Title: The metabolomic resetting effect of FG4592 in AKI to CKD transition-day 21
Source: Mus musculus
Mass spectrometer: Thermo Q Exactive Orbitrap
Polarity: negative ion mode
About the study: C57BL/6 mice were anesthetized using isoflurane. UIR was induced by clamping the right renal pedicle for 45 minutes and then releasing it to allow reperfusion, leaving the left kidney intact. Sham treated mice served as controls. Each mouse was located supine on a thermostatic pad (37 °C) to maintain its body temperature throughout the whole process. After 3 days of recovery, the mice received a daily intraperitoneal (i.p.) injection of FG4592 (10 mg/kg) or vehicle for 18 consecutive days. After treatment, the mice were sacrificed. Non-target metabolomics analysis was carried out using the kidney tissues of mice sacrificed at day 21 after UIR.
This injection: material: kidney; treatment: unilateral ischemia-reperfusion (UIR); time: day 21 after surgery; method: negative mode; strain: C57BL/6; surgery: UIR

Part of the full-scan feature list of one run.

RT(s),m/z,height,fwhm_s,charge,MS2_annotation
31,491.343,1.8e7,3,-,
31,149.993,1.3e7,3,-,
31,375.276,3.0e6,3,1,
31,114.055,1.7e6,3,1,
31,164.071,1.6e6,4,1,Phenylalanine; C9H11NO2 [M-H]-
31,142.086,1.4e6,3,-,
31,255.233,9.4e5,3,1,
32,134.893,6.0e6,4,-,
32,116.927,4.0e6,33,-,
32,136.890,2.0e6,4,-,
32,115.919,1.6e6,3,-,
32,121.028,1.5e6,4,1,
34,111.019,2.0e6,22,1,
34,149.046,1.1e6,23,1,C5H9O5-
40,128.034,2.4e6,18,1,
41,194.905,8.5e6,33,-,
41,195.905,1.4e6,32,1,
42,272.884,1.6e6,31,-,
44,103.039,1.5e6,16,-,
50,134.894,1.3e6,1,-,
51,128.034,2.4e6,11,-,
61,128.034,2.2e6,10,-,
65,320.063,2.8e6,3,1,C11H14NO10-
66,103.039,1.8e6,21,-,C4H7O3-
68,338.989,8.7e5,6,-,C6H13O12P2-
69,191.019,1.3e8,5,1,
69,111.007,3.2e6,5,1,
69,391.033,1.4e6,7,1,
69,338.997,1.3e6,5,1,
69,273.002,1.0e6,7,-,C6H10O10P-
69,447.959,1.0e6,5,-,
71,184.985,1.5e6,5,-,
72,173.008,6.4e6,5,1,C6H5O6-
72,129.018,3.0e6,8,1,
72,333.028,1.5e6,4,-,
72,288.988,1.3e6,4,-,
73,133.013,7.2e7,5,1,
73,96.959,3.3e7,4,-,
73,194.927,1.7e7,5,-,
73,115.002,9.3e6,5,1,C4H3O4-
73,322.078,3.0e6,7,-,
73,196.923,1.5e6,5,-,
73,98.954,1.5e6,5,-,
73,316.044,1.2e6,6,1,
73,88.986,9.0e5,6,-,
73,209.030,8.8e5,5,-,C6H9O8-
75,147.029,4.1e6,6,1,
75,128.034,2.7e6,8,-,
75,161.044,2.1e6,9,1,
75,188.056,9.6e5,7,-,N-acetyl-dl-glutamic acid; C7H11NO5 [M-H]-
76,300.049,4.1e6,6,-,C8H15NO9P-
76,171.005,2.2e6,6,-,
76,229.012,1.3e6,6,-,
77,194.946,1.1e8,5,-,
77,96.968,9.9e7,4,-,
77,176.935,6.1e7,5,-,
77,292.924,2.4e7,5,-,
77,110.984,1.2e7,7,-,
77,208.962,7.0e6,5,-,
77,298.070,3.8e6,5,1,
77,158.924,3.4e6,5,-,
77,339.036,1.5e6,4,-,
77,196.894,1.5e6,5,-,
77,234.007,1.1e6,5,-,
77,352.028,9.7e5,5,-,
77,98.972,8.7e5,5,-,
79,132.029,1.0e8,5,1,
79,237.989,7.3e6,5,-,
79,289.116,5.3e6,5,-,
79,241.059,5.2e6,5,-,
79,402.011,2.3e6,5,-,
79,258.039,1.8e6,4,-,
79,88.039,1.2e6,5,-,
79,190.017,1.0e6,5,-,
79,189.051,9.5e5,5,-,
80,146.045,1.8e8,5,1,C5H8NO4-
80,193.035,2.8e7,5,1,
80,300.040,1.9e7,5,1,
80,140.011,1.3e7,5,-,
80,294.084,7.2e6,5,1,
80,228.064,5.6e6,4,-,
80,250.057,5.4e6,4,-,
80,302.065,4.3e6,5,-,
80,280.036,3.2e6,5,-,
80,280.068,2.2e6,5,-,
80,102.055,2.1e6,5,-,
80,505.989,1.9e6,5,-,
80,160.060,1.7e6,5,-,
80,321.094,1.7e6,5,-,
80,333.060,1.5e6,4,-,
80,315.097,1.4e6,4,-,
80,413.074,1.3e6,4,-,
80,323.078,1.3e6,4,-,
80,406.076,1.2e6,5,-,
80,129.037,1.2e6,5,1,
80,105.018,8.8e5,4,-,
81,195.050,1.7e8,5,1,
81,165.039,5.8e7,5,1,C5H9O6-
81,135.029,2.1e7,5,1,
81,308.099,1.9e7,5,1,
